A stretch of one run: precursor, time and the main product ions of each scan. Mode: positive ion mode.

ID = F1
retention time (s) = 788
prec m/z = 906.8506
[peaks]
226.9518 [100.0]
430.9145 [91.4]
362.9261 [71.8]
498.9028 [47.9]
566.8883 [31.6]
294.9364 [21.5]
634.8752 [18.1]
158.9641 [17.6]
702.8636 [15.3]
431.9170 [8.3]
770.8535 [5.4]
567.8909 [5.2]
90.9762 [4.9]
499.9016 [3.8]

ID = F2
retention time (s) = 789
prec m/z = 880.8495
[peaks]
336.9276 [100.0]
472.9014 [74.2]
404.9160 [57.7]
200.9533 [55.1]
226.9503 [50.0]
540.8879 [43.4]
608.8764 [36.2]
158.9645 [14.1]
430.9208 [13.3]
362.9272 [11.1]
541.8860 [7.8]
582.8864 [7.8]
337.9286 [7.5]
473.9100 [7.4]

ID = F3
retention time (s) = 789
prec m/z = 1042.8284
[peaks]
430.9143 [100.0]
226.9514 [71.5]
566.8889 [71.3]
498.9026 [53.9]
634.8735 [53.4]
702.8676 [47.5]
362.9260 [44.7]
770.8564 [31.1]
158.9631 [20.9]
838.8381 [14.4]
431.9146 [9.6]
906.8202 [9.5]
432.9196 [7.6]
772.8531 [6.9]

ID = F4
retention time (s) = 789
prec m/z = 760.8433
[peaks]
226.9508 [100.0]
352.9002 [23.1]
420.8843 [21.3]
216.9237 [19.2]
158.9621 [19.0]
362.9269 [14.4]
336.9249 [13.0]
200.9509 [11.1]
472.9016 [10.1]
430.9129 [9.4]
422.8885 [9.0]
294.9397 [9.0]
354.8958 [8.2]
404.9207 [6.1]

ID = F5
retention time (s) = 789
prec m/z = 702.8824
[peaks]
226.9514 [100.0]
362.9265 [17.6]
158.9640 [13.2]
430.9127 [10.6]
90.9753 [6.1]
294.9386 [5.0]
227.9561 [3.2]

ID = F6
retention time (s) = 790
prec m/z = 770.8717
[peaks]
226.9506 [100.0]
362.9259 [35.2]
430.9135 [27.3]
158.9634 [10.5]
294.9385 [8.5]
363.9305 [5.2]
90.9773 [4.2]
227.9541 [3.7]
431.9211 [3.2]
498.9062 [2.8]
566.8788 [2.4]
404.9070 [2.2]

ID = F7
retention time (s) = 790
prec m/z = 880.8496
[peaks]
336.9265 [100.0]
472.9022 [85.0]
540.8901 [77.9]
226.9512 [66.7]
404.9124 [64.7]
200.9520 [53.1]
608.8726 [34.9]
676.8687 [12.9]
473.9122 [9.3]
337.9274 [8.5]
430.9105 [8.4]
338.9276 [7.4]
362.9262 [7.4]
610.8666 [6.6]

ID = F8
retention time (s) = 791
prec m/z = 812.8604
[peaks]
336.9265 [100.0]
200.9520 [73.4]
226.9506 [44.2]
404.9180 [36.2]
472.9034 [34.7]
158.9618 [13.8]
540.8896 [12.1]
437.1922 [7.8]
582.8849 [7.5]
608.8862 [7.3]
362.9283 [6.4]
430.9127 [6.2]
193.0835 [6.1]
541.8951 [6.0]

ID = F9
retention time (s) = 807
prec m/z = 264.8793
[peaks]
84.9600 [100.0]
190.8724 [53.0]
72.9371 [38.4]
128.8702 [24.8]
208.8792 [24.7]
113.9633 [23.4]
180.8897 [22.6]
172.8655 [22.1]
200.8700 [20.3]
123.0809 [20.1]
172.9890 [17.4]
127.8834 [17.1]
188.8677 [16.0]
97.9676 [15.3]

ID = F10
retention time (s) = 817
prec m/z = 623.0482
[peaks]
540.0062 [100.0]
477.9892 [42.3]
558.0166 [33.0]
475.9953 [18.1]
393.9711 [16.4]
455.9874 [14.9]
415.9732 [13.0]
413.9763 [12.5]
541.0125 [12.3]
331.9539 [8.8]
457.9856 [5.5]
289.9418 [5.4]
351.9604 [5.3]
353.9547 [4.4]

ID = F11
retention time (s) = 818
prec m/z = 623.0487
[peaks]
540.0063 [100.0]
477.9901 [38.9]
558.0157 [36.4]
475.9941 [19.3]
455.9840 [13.9]
393.9695 [13.6]
415.9723 [12.3]
413.9753 [10.8]
541.0081 [8.7]
351.9620 [6.8]
331.9514 [6.5]
395.9642 [5.8]
353.9544 [4.5]

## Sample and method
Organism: Homo sapiens
Instrument: maXis
Clinical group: Crohn's disease
Material: feces
Dataset: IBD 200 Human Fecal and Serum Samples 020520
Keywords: human, fecal, IBD
